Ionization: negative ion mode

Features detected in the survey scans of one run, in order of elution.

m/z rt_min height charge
353.195 14.39 1.1e1 -
113.926 14.40 1.9e1 -
137.008 14.40 1.8e1 -
713.174 14.40 1.5e1 -
293.177 14.41 1.7e1 -
101.929 14.41 1.5e1 -
114.932 14.42 1.8e1 -
176.850 14.42 9.3e0 -
405.264 14.44 3.2e1 -
114.928 14.44 1.8e1 -
216.847 14.45 1.5e1 -
308.750 14.45 7.1e0 -
192.827 14.45 6.1e0 -
172.827 14.46 2.8e1 -
208.825 14.46 1.3e1 -
118.924 14.47 1.2e1 -
174.826 14.48 1.4e1 -
299.245 14.48 5.1e0 -
135.893 14.49 9.1e0 -
234.817 14.49 9.1e0 -
421.224 14.50 2.2e1 -
707.448 14.50 2.2e1 -
137.004 14.50 1.7e1 -
123.904 14.50 1.1e1 -
353.190 14.50 7.1e0 -
742.463 14.51 1.7e1 -
114.932 14.51 1.4e1 -
170.830 14.52 2.0e1 -
102.934 14.53 1.7e1 -
104.924 14.53 5.1e0 -
144.920 14.55 2.8e1 -
101.931 14.55 1.9e1 -
656.407 14.55 1.1e1 -
208.825 14.56 1.2e1 -
263.165 14.57 6.4e0 -
293.174 14.59 1.3e1 -
741.452 14.60 3.0e1 -
123.906 14.60 6.1e0 -
136.889 14.61 3.2e1 -
200.850 14.61 2.4e1 -
192.925 14.61 5.1e0 -
102.937 14.62 1.8e1 -
120.895 14.62 6.1e0 -
128.926 14.62 4.1e0 -
709.468 14.63 1.5e1 -
321.211 14.63 8.1e0 -
176.855 14.64 8.2e0 -
197.846 14.65 7.8e0 -
742.468 14.65 2.3e1 -
176.820 14.66 5.1e0 -
137.006 14.68 2.0e1 -
409.237 14.69 2.3e1 -
175.866 14.70 7.1e0 -
180.860 14.71 5.3e0 -
170.831 14.71 2.3e1 -
707.458 14.71 1.9e1 -
326.186 14.72 1.0e1 -
101.933 14.73 1.8e1 -
162.843 14.73 8.1e0 -
159.870 14.74 9.1e0 -
306.741 14.74 5.4e0 -
741.463 14.76 3.3e1 -
197.849 14.76 1.2e1 -
168.835 14.77 1.8e1 -
201.853 14.77 1.4e1 -
118.897 14.77 8.1e0 -
293.179 14.78 2.1e1 -
174.862 14.79 2.7e1 -
208.824 14.79 1.5e1 -
137.008 14.82 1.2e1 -
308.744 14.82 1.0e1 -
197.798 14.82 7.1e0 -
421.228 14.82 1.6e1 -
172.867 14.82 8.1e0 -
339.191 14.82 7.2e0 -
200.852 14.83 2.8e1 -
170.830 14.83 2.6e1 -
741.453 14.84 3.4e1 -
144.920 14.85 3.7e1 -
125.925 14.87 3.4e1 -
114.936 14.87 2.2e1 -
118.923 14.87 1.7e1 -
816.497 14.88 2.6e1 -
159.866 14.88 9.1e0 -
236.814 14.88 9.1e0 -
641.404 14.88 5.3e0 -
406.266 14.89 1.6e1 -
153.868 14.89 1.0e1 -
114.931 14.90 2.1e1 -
344.849 14.90 8.1e0 -
184.855 14.91 1.2e1 -
199.803 14.91 1.0e1 -
136.889 14.92 3.5e1 -
485.274 14.92 2.5e1 -
113.926 14.94 1.8e1 -
925.197 14.94 1.4e1 -
125.926 14.95 3.8e1 -
176.855 14.95 1.4e1 -
162.840 14.96 1.0e1 -
136.892 14.97 3.6e1 -
